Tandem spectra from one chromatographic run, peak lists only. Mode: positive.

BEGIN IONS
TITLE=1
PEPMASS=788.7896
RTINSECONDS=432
184.073 100
185.077 45
186.078 18
786.078 7
125.000 3
END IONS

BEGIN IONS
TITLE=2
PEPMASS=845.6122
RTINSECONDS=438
787.602 100
184.073 10
786.599 7
END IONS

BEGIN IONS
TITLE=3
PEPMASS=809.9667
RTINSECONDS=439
184.073 100
750.515 18
787.606 17
788.604 16
626.518 13
786.608 7
789.606 6
185.076 4
604.540 4
791.641 3
807.625 3
807.058 2
785.654 2
END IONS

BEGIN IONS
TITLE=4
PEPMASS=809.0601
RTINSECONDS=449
788.614 100
184.072 61
749.560 28
789.617 21
625.572 20
762.595 10
787.600 5
624.566 3
625.509 3
785.646 3
748.555 2
END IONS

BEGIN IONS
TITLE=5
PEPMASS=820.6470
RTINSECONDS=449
762.600 100
184.073 26
END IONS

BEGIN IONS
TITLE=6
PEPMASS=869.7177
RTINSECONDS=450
811.666 100
184.073 17
869.719 12
811.599 7
END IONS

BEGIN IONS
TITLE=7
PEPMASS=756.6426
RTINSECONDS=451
738.625 100
615.565 72
184.073 48
576.567 42
483.368 27
721.593 18
236.238 15
558.562 11
365.294 10
364.296 9
614.560 9
264.268 9
551.510 9
594.587 8
END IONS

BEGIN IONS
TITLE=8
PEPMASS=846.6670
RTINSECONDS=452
788.616 100
846.663 21
184.073 11
END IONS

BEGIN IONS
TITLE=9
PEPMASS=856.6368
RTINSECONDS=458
856.642 100
798.632 13
184.073 11
796.635 1
797.623 1
END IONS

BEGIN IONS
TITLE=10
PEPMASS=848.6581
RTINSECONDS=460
848.652 100
790.620 16
184.073 14
789.611 2
845.923 1
END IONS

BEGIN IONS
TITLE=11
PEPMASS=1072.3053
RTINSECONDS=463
1072.303 100
355.070 14
371.103 14
445.119 10
429.087 10
1037.275 10
503.110 5
341.019 3
281.050 3
577.120 2
519.137 2
267.001 1
221.082 1
297.080 1
END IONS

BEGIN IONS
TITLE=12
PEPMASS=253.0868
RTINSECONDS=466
195.037 100
116.968 65
59.063 41
134.978 5
152.987 2
114.953 2
END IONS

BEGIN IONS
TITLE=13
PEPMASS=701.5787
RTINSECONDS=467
701.578 100
59.062 16
184.073 5
195.034 2
684.469 1
END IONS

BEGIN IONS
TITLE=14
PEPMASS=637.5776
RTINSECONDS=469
602.521 100
340.292 16
620.530 13
339.289 12
338.278 12
337.273 10
601.518 2
END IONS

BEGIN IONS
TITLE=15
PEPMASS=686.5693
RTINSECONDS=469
686.565 100
669.543 42
339.291 38
651.549 36
313.270 18
413.298 16
387.287 14
337.271 11
365.309 10
651.509 9
265.174 4
669.584 3
295.236 3
151.155 3
END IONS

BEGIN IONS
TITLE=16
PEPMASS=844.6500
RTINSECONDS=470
786.599 100
844.645 31
184.074 11
END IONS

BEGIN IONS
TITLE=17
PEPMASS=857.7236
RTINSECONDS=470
799.663 100
184.073 14
END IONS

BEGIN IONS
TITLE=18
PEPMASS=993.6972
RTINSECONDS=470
799.664 100
993.690 27
184.073 13
933.625 3
END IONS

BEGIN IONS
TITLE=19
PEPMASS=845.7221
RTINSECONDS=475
787.664 100
184.073 16
845.717 14
787.589 3
END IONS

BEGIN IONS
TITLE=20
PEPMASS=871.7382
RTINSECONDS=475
813.681 100
871.731 15
184.073 15
END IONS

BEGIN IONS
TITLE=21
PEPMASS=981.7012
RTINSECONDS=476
787.665 100
981.694 21
184.073 12
END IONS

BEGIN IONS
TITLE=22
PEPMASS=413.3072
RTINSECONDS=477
413.313 100
293.004 96
232.983 72
311.015 44
250.993 30
404.305 24
148.889 14
353.028 13
353.060 10
264.269 6
162.946 5
184.075 5
146.873 5
395.296 4
END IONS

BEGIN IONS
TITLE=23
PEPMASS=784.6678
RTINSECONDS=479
766.652 100
604.600 44
784.659 38
184.073 33
264.269 21
586.590 12
622.612 6
236.238 3
574.592 3
282.280 2
END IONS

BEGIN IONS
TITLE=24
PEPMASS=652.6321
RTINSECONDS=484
652.632 100
59.063 15
617.552 14
634.612 13
407.314 8
547.480 6
337.273 6
355.323 5
264.276 4
355.285 4
576.566 4
354.309 2
297.286 2
635.547 2
END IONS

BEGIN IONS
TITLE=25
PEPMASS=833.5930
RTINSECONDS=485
833.587 100
775.639 96
184.073 30
775.601 24
774.562 22
803.602 19
650.522 12
613.637 10
612.617 8
774.590 8
692.599 7
650.602 6
631.631 6
630.609 6
END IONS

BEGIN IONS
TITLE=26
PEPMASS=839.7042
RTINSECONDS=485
839.695 100
184.073 16
781.539 2
776.594 2
780.547 2
652.611 1
656.556 1
780.604 1
837.016 1
645.527 1
656.619 1
835.673 1
821.681 1
END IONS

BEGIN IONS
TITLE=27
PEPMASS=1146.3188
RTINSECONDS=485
1146.326 100
371.101 12
355.069 11
429.089 10
445.118 10
1111.283 10
503.110 4
341.019 3
835.673 3
281.051 2
297.086 1
519.156 1
221.080 1
577.130 1
END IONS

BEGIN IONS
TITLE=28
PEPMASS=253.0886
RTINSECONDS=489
195.036 100
116.968 63
59.063 41
253.091 8
134.978 5
152.989 3
88.938 2
114.951 2
END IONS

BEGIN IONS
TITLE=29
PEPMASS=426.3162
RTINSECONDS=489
426.317 100
409.277 22
417.308 21
162.945 8
101.059 6
409.320 6
417.330 5
354.876 4
100.114 1
END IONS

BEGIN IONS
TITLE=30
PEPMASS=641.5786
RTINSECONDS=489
606.544 100
641.580 61
341.296 20
340.294 19
342.299 16
371.050 11
605.536 8
624.550 8
604.528 8
339.291 8
195.034 6
389.063 5
370.331 5
59.063 3
END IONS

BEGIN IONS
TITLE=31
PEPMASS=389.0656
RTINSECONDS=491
195.036 100
116.968 23
371.053 17
389.061 7
134.980 4
END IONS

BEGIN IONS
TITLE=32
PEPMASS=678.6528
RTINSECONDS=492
678.651 100
381.298 21
59.063 15
407.313 12
379.294 9
264.266 6
573.495 6
280.259 4
643.598 3
END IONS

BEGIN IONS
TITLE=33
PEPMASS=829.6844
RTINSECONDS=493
184.073 100
811.687 89
823.670 48
185.076 24
649.624 21
631.620 15
764.581 14
631.606 11
652.604 11
186.076 9
648.628 9
264.267 8
640.609 8
824.678 7
END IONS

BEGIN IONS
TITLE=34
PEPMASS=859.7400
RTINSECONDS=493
801.682 100
859.731 13
184.072 10
END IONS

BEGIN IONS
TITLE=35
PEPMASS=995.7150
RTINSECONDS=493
801.682 100
995.710 18
184.073 12
END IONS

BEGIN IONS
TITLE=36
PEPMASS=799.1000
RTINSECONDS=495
780.669 100
618.620 42
264.269 28
600.609 12
184.075 6
602.613 6
250.252 5
799.103 4
411.046 3
282.278 3
636.629 3
781.676 3
588.605 3
605.087 2
END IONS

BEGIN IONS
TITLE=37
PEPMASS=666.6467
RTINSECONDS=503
666.640 100
648.622 15
311.295 15
631.568 13
369.344 6
630.617 4
649.303 3
59.063 3
337.273 3
590.581 1
264.265 1
369.382 1
629.560 1
664.529 1
END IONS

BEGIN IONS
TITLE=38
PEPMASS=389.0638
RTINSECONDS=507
195.036 100
116.968 25
371.054 19
389.063 7
134.978 2
END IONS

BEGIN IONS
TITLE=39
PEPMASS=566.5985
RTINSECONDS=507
566.592 100
59.062 31
476.315 21
372.059 21
371.060 17
549.557 16
531.500 11
195.035 9
467.299 3
116.973 2
END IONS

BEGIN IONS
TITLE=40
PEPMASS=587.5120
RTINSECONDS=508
587.513 100
59.062 40
195.040 15
196.038 15
552.505 13
531.334 9
570.503 7
393.064 5
393.311 5
181.092 3
181.080 2
552.469 2
87.045 1
END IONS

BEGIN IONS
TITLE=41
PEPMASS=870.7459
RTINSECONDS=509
870.747 100
812.612 48
794.678 12
184.072 8
59.063 4
867.953 3
632.633 2
812.720 2
264.266 2
794.715 2
838.691 2
834.676 1
810.661 1
837.669 1
END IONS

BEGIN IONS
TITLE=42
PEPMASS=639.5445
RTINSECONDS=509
639.543 100
59.063 23
604.542 18
622.307 16
313.264 9
604.525 7
566.250 4
340.288 1
END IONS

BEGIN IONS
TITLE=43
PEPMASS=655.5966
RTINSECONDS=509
655.589 100
637.634 34
550.488 25
59.062 13
410.326 10
620.576 8
355.290 8
619.604 8
384.320 8
549.468 6
382.302 6
381.304 5
383.306 5
409.319 4
END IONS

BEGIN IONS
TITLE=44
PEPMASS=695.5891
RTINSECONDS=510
695.585 100
654.322 23
580.543 22
59.063 12
632.618 12
650.649 9
654.304 6
632.653 6
195.028 3
580.569 2
END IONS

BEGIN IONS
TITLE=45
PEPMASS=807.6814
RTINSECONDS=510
807.682 100
184.072 15
59.063 6
748.566 5
624.502 4
748.503 3
602.513 3
747.583 2
624.568 2
645.547 1
195.040 1
658.335 1
805.097 1
748.537 1
END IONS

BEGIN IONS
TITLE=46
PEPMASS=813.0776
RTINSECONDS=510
794.681 100
632.632 42
264.269 25
184.075 15
614.623 9
650.637 5
282.277 3
511.387 3
809.642 3
795.697 2
787.625 2
777.647 2
END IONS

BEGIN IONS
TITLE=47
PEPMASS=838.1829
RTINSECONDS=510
778.605 100
654.609 78
779.611 14
838.175 14
655.614 9
835.016 4
614.620 3
392.385 2
END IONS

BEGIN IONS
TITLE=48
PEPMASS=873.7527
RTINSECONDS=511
815.697 100
873.749 15
184.073 13
END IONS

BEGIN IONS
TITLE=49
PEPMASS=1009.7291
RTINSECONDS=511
815.698 100
1009.724 22
184.073 11
END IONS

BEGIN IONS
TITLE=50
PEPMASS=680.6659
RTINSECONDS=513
680.666 100
663.454 14
407.316 13
575.505 12
59.063 11
383.315 10
607.392 4
551.322 3
604.604 3
495.265 3
409.334 2
381.302 1
547.467 1
263.237 1
END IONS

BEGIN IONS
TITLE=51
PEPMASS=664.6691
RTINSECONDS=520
664.668 100
646.642 23
59.062 10
629.557 9
647.561 7
608.393 4
279.292 3
278.287 3
647.666 2
628.629 2
552.323 2
296.291 2
395.272 2
647.520 1
END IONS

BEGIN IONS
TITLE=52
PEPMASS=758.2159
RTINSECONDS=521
758.221 100
281.050 13
503.109 11
184.073 11
429.088 8
341.017 6
355.069 6
415.039 5
221.083 2
299.066 2
147.065 1
359.030 1
225.044 1
369.114 1
END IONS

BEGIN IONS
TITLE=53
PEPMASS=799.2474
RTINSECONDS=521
799.250 100
411.045 53
217.018 25
605.074 19
184.073 10
59.063 9
781.072 6
587.036 6
760.565 5
781.555 3
780.546 3
782.561 3
782.602 3
780.567 2
END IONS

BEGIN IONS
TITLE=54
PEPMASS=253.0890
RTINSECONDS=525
195.035 100
116.968 66
59.063 44
253.087 11
134.979 5
152.990 3
114.952 2
88.938 2
END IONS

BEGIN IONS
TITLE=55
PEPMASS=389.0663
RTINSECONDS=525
195.036 100
116.968 24
371.054 19
389.064 7
134.978 3
END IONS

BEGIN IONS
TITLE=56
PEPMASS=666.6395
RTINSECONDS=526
648.624 100
666.635 74
630.612 36
631.567 27
264.268 20
369.347 12
618.613 10
658.602 10
311.303 7
367.325 6
339.282 5
282.275 4
649.321 4
252.263 3
END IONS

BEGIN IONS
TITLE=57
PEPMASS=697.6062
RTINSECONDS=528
697.610 100
59.062 14
369.350 3
370.365 2
293.218 1
618.613 1
59.084 1
369.363 1
370.347 1
END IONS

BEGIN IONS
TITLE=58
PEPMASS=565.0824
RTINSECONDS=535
371.054 100
195.036 23
329.008 14
565.083 8
311.001 6
353.045 3
268.950 3
END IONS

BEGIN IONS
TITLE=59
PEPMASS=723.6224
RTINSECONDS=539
723.618 100
706.503 38
59.062 12
580.368 4
632.648 2
454.225 2
453.221 2
632.608 2
650.637 1
264.271 1
650.671 1
608.644 1
END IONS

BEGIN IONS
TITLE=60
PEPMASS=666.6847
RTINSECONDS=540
666.686 100
59.062 10
369.357 10
648.659 7
631.563 4
649.563 4
393.335 4
649.315 4
607.556 3
311.301 2
607.578 2
59.078 2
649.292 1
576.598 1
END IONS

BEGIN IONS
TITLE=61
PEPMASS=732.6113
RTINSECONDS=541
732.604 100
184.073 28
549.483 25
459.357 10
461.359 10
549.504 6
573.481 4
369.351 4
715.564 3
487.370 3
697.651 2
521.464 2
730.272 2
551.499 2
END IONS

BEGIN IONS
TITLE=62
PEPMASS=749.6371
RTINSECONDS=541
749.635 100
632.634 60
650.643 15
264.268 11
59.063 9
614.615 4
282.278 4
602.621 1
602.605 1
END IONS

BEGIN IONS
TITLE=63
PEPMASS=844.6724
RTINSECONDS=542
844.676 100
195.035 39
786.600 18
184.073 9
632.632 3
116.967 2
837.679 1
END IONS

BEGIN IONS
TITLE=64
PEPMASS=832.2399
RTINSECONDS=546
832.234 100
355.070 20
281.048 7
184.073 5
429.095 5
503.110 5
577.128 3
773.522 3
221.084 3
415.029 3
600.506 2
812.622 2
599.491 1
185.075 1
END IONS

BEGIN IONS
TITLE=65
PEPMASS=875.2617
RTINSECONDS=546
875.274 100
816.716 7
578.486 7
815.074 6
59.063 5
END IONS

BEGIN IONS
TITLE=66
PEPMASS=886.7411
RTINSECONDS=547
886.742 100
589.482 38
599.498 14
573.487 12
615.493 8
869.723 7
587.463 6
613.480 6
591.503 5
851.705 4
828.680 4
575.512 4
787.583 4
601.517 3
END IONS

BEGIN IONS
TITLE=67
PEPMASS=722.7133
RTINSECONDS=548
722.711 100
575.506 15
449.363 12
369.349 9
425.362 9
59.063 8
705.489 5
704.690 5
646.653 3
687.477 2
423.347 2
451.371 2
671.588 2
687.646 1
END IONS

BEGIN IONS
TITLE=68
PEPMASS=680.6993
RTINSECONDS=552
663.452 100
680.699 44
607.389 34
551.328 26
495.266 23
369.351 10
439.202 6
645.572 5
59.062 5
662.666 5
367.337 4
END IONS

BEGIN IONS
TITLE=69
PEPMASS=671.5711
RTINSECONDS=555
369.349 100
671.570 88
636.597 20
367.348 13
303.234 7
654.597 6
147.115 6
287.279 6
243.210 5
147.128 5
636.612 4
161.132 4
95.086 4
175.148 3
END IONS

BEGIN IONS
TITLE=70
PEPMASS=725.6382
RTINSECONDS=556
725.644 100
480.417 10
666.507 9
59.063 9
195.032 7
370.346 7
665.655 6
508.455 5
708.657 5
507.447 4
496.459 4
493.432 4
272.238 2
362.282 2
END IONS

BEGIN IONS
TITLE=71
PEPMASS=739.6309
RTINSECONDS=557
739.641 100
681.629 26
680.609 26
467.396 17
722.535 15
722.700 12
439.371 11
680.638 10
59.062 9
576.496 8
468.404 7
722.585 6
465.398 5
440.381 5
END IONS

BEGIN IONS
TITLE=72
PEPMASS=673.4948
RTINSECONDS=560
638.623 100
638.602 54
358.336 22
479.304 11
END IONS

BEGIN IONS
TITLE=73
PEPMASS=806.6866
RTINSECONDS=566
575.502 100
806.678 77
184.073 23
577.516 16
549.482 6
523.468 5
495.441 4
603.525 3
502.499 3
573.652 3
623.500 3
789.647 3
702.603 2
747.510 2
END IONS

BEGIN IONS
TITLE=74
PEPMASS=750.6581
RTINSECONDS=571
750.655 100
549.483 33
477.393 15
479.409 10
453.390 7
451.374 6
575.497 6
577.511 5
507.438 5
493.425 5
505.427 5
521.455 3
563.502 2
732.721 2
END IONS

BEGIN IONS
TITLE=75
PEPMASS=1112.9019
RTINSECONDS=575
1112.896 100
679.514 27
195.036 13
869.659 5
397.260 5
557.385 4
1095.832 4
482.385 2
987.753 2
196.039 2
405.267 2
679.555 1
1029.609 1
239.236 1
END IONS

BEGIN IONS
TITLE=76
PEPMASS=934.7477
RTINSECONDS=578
934.742 100
623.501 39
917.723 12
625.521 10
647.500 3
649.519 3
337.272 2
613.472 2
621.490 2
339.291 2
313.274 2
599.497 2
899.719 1
635.439 1
END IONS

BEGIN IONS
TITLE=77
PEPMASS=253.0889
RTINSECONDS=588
195.037 100
116.968 49
59.063 40
253.091 11
134.979 6
88.938 2
END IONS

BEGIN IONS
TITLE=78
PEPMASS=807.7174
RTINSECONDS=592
807.717 100
59.063 12
184.073 3
547.449 1
772.649 1
575.493 1
577.495 1
790.685 1
538.490 1
END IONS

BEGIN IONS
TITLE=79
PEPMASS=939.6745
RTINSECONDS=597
939.673 100
628.537 23
626.523 22
922.746 17
604.535 15
625.513 12
550.493 11
627.527 10
624.503 10
603.539 6
630.551 6
623.504 5
549.484 5
922.606 5
END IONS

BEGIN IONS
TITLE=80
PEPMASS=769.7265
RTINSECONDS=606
496.443 100
524.474 90
495.439 58
523.470 38
552.504 35
551.503 13
580.536 4
467.409 3
END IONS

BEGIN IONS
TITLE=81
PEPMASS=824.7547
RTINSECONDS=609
824.750 100
549.484 15
551.491 14
550.482 13
523.469 11
578.513 9
525.479 9
577.512 9
547.472 9
575.503 8
579.517 8
526.483 7
552.497 7
524.473 7
END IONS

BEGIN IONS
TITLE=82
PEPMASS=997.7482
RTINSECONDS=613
195.036 100
652.536 47
650.521 25
651.535 21
980.776 12
649.519 11
698.517 9
676.536 6
116.968 5
624.501 5
937.732 4
623.504 3
724.541 3
134.980 2
END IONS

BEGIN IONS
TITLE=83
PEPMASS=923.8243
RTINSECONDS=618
578.520 100
577.517 72
906.759 46
650.520 43
624.505 38
602.521 32
576.505 27
623.501 18
649.517 18
601.517 17
575.501 17
626.521 14
604.536 10
625.518 7
END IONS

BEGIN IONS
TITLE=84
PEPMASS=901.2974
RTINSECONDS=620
603.523 100
601.510 96
602.520 83
883.760 83
600.505 62
596.855 39
627.523 37
604.531 37
605.538 36
577.510 26
626.519 23
576.507 22
612.884 22
597.862 21
END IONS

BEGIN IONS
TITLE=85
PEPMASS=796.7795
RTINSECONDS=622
523.472 100
551.503 51
495.440 3
END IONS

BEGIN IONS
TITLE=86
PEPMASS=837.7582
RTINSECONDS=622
837.762 100
549.484 18
577.516 16
551.504 13
523.470 13
564.504 7
563.496 5
59.063 4
578.512 4
537.473 3
562.495 3
566.511 2
538.497 2
539.502 2
END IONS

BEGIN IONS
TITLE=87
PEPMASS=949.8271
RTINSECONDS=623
604.538 100
603.534 60
932.776 34
650.522 29
628.537 22
648.505 14
652.538 13
649.518 13
627.533 12
602.522 10
626.522 6
601.518 6
647.500 6
651.531 6
END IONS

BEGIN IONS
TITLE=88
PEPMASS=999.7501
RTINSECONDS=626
195.036 100
652.532 15
982.684 12
601.523 11
939.734 9
654.559 9
879.745 7
577.514 6
623.513 5
879.714 5
116.969 4
853.710 4
625.526 4
651.507 4
END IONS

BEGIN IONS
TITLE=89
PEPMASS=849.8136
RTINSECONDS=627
576.505 100
575.502 72
552.505 65
550.490 59
578.520 50
551.503 43
549.487 37
577.518 27
604.537 12
832.743 7
603.533 5
847.036 4
313.274 3
548.473 3
END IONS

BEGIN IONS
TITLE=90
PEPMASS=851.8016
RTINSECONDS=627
577.511 100
578.514 96
576.506 51
552.502 50
553.510 39
551.494 38
554.511 28
579.524 26
580.527 22
550.490 21
575.501 12
549.483 6
606.544 5
834.747 5
END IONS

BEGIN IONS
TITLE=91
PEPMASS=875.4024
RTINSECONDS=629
601.517 100
575.501 96
577.516 89
602.522 41
576.506 36
578.521 34
857.758 9
603.532 9
858.760 7
604.536 4
263.237 3
573.486 3
313.273 2
551.502 2
END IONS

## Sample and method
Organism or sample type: Homo sapiens
This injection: material: serum; treatment: before aromatase inhibitor therapy; time: baseline; clinical group: stopped therapy within 6 months due to arthralgia; method: positive mode
Dataset: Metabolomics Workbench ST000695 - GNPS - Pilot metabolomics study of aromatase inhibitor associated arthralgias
